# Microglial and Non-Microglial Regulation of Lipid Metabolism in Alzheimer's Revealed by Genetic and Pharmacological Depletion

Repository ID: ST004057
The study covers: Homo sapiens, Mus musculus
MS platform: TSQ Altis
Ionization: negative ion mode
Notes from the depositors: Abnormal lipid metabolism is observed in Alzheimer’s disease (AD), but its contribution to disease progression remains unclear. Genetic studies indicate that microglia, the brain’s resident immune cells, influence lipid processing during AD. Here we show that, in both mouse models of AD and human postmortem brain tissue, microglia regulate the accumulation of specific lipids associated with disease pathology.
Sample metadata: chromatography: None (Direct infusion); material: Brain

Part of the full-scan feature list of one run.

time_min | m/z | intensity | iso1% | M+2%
0.36 | 947.5 | 4.6e4 | - | -
0.36 | 869.1 | 4.2e4 | - | -
0.37 | 809.1 | 9.6e4 | - | -
0.37 | 802.5 | 9.4e4 | 61 | -
0.37 | 787.3 | 9.0e4 | - | -
0.37 | 682.6 | 6.6e4 | - | -
0.37 | 937.6 | 5.8e4 | - | -
0.37 | 932.7 | 5.0e4 | - | -
0.37 | 893.5 | 5.0e4 | - | -
0.37 | 639.8 | 4.9e4 | - | -
0.37 | 950.8 | 4.5e4 | - | -
0.37 | 924.3 | 4.2e4 | - | -
0.37 | 964.8 | 3.4e4 | - | -
0.39 | 720.2 | 8.3e4 | - | -
0.39 | 737.2 | 7.5e4 | - | -
0.39 | 976.7 | 7.4e4 | - | -
0.39 | 813.5 | 7.3e4 | - | -
0.39 | 633.1 | 7.3e4 | - | -
0.39 | 857.1 | 7.3e4 | - | -
0.39 | 908.9 | 7.0e4 | - | -
0.39 | 785.4 | 6.7e4 | - | -
0.39 | 874.6 | 6.2e4 | - | -
0.39 | 639.4 | 5.6e4 | - | -
0.39 | 706.1 | 5.3e4 | - | -
0.39 | 665.8 | 5.1e4 | - | -
0.39 | 929.7 | 5.0e4 | - | -
0.39 | 616.2 | 5.0e4 | - | -
0.39 | 897.4 | 4.6e4 | - | -
0.39 | 963.4 | 4.3e4 | - | -
0.39 | 997.5 | 4.2e4 | - | -
0.39 | 919.0 | 4.0e4 | - | -
0.39 | 971.7 | 3.4e4 | - | -
0.39 | 913.7 | 3.1e4 | - | -
0.39 | 957.9 | 3.0e4 | - | -
0.40 | 724.5 | 1.1e5 | - | -
0.40 | 610.0 | 6.7e4 | - | -
0.40 | 712.0 | 6.4e4 | - | -
0.40 | 721.1 | 6.4e4 | - | -
0.40 | 935.5 | 6.2e4 | - | -
0.40 | 891.3 | 6.1e4 | - | -
